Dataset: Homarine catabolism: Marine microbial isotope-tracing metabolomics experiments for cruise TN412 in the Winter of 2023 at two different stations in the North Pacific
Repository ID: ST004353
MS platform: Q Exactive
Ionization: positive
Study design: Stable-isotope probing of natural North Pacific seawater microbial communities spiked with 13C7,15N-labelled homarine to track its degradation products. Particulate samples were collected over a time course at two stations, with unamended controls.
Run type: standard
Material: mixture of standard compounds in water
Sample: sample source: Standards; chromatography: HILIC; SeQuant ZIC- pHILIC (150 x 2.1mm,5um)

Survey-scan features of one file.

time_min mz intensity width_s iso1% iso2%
7.80 83.061 8.5e5 35 - -
7.80 62.061 6.8e5 55 - -
7.81 118.065 1.4e6 35 - -
7.83 118.087 1.8e6 93 - -
7.83 148.060 2.5e5 14 - -
7.84 271.017 2.6e5 31 - -
7.84 163.981 2.3e5 16 - -
7.89 329.121 2.3e5 15 - -
7.90 179.005 1.4e8 14 5 -
7.90 102.128 8.8e5 19 8 -
7.90 114.092 5.1e5 92 10 -
7.90 119.992 3.6e5 14 - -
7.90 100.937 2.7e5 13 - -
7.92 86.061 4.1e5 94 - -
7.96 324.165 2.3e5 14 - -
7.98 250.051 3.2e5 35 - -
7.98 193.095 2.7e5 38 - -
7.99 85.029 1.0e6 21 - -
8.01 204.123 8.6e7 16 9 1
8.01 61.040 4.3e5 90 - -
8.10 137.046 2.3e5 4 - -
8.11 83.061 1.2e6 37 - -
8.11 88.076 3.7e5 273 - -
8.11 176.066 2.4e5 11 - -
8.11 105.074 2.2e5 75 - -
8.13 86.097 3.8e6 13 6 -
8.14 132.102 9.2e6 13 6 1
8.27 104.053 6.5e5 5 - -
8.30 102.055 8.0e5 14 - -
8.33 104.053 9.4e5 5 - -
8.33 307.044 7.1e5 22 15 -
8.34 150.058 1.3e7 13 6 5
8.34 291.070 5.4e6 20 11 1
8.34 133.032 3.4e6 13 - -
8.34 332.097 3.5e5 18 13 -
8.34 502.158 3.5e5 17 22 -
8.34 560.154 3.0e5 13 - -
8.37 132.102 7.9e5 4 - -
8.39 137.046 3.2e7 13 6 -
8.39 212.095 2.4e7 224 7 -
8.39 171.113 2.6e6 222 9 -
8.39 559.151 1.2e6 13 - -
8.39 194.085 5.5e5 120 14 -
8.39 138.043 4.4e5 14 - -
8.39 418.139 3.6e5 9 16 -
8.40 269.088 7.7e6 13 11 -
8.40 118.065 1.4e6 32 - -
8.40 314.146 4.6e5 14 - -
8.40 537.169 4.2e5 8 24 -
8.43 190.107 7.1e5 158 - -
8.43 372.151 6.9e5 14 - -
8.46 130.050 1.1e6 13 6 -
8.46 217.986 5.3e5 14 - -
8.49 313.089 2.3e5 19 23 -
8.52 102.055 4.3e5 17 - -
8.57 308.134 3.6e5 22 - -
8.57 61.040 3.2e5 167 - -
8.58 138.055 1.6e7 12 8 -
8.74 148.060 6.8e5 22 - -
8.74 106.050 2.7e5 17 - -
8.75 86.061 3.9e5 8 - -
8.82 192.024 2.2e5 21 - -
8.86 62.061 6.4e5 93 - -
8.90 266.123 2.8e6 13 12 2
8.90 234.097 4.2e5 14 9 -
8.93 118.065 1.4e6 9 - -
8.98 123.028 4.5e5 4 - -
9.04 104.071 5.7e7 11 5 1
9.04 354.051 3.7e5 14 - -
9.10 118.065 1.5e6 15 - -
9.14 121.032 9.4e7 11 4 5
9.14 122.032 8.2e5 10 - -
9.16 88.076 5.3e5 134 - -
9.16 179.085 3.1e5 11 - -
9.19 158.118 4.7e5 17 - -
9.19 389.030 3.6e5 10 - -
9.21 160.097 1.5e8 12 7 1
9.21 139.050 1.4e8 10 7 -
9.21 121.040 6.8e6 10 7 -
9.21 93.045 2.5e6 10 - -
9.21 140.047 1.1e6 10 9 -
9.21 95.061 1.1e6 10 - -
9.21 161.094 6.2e5 12 - -
9.21 218.150 4.9e5 11 - -
9.27 100.076 2.3e5 242 - -
9.28 118.087 8.5e6 14 6 -
9.30 235.081 2.8e5 26 - -
9.33 72.081 3.0e6 11 4 -
9.33 380.067 5.1e5 11 - -
9.34 130.086 4.7e7 11 7 -
9.34 84.081 8.7e6 11 7 -
9.34 234.077 3.2e6 62 - -
9.34 250.051 6.2e5 15 - -
9.34 174.050 4.7e5 11 - -
9.34 341.174 4.7e5 9 12 -
9.34 445.165 4.2e5 15 21 -
9.34 170.079 3.2e5 9 - -
9.39 148.097 3.7e6 15 8 -
9.43 144.102 2.9e5 11 - -
9.51 146.081 2.5e5 11 - -
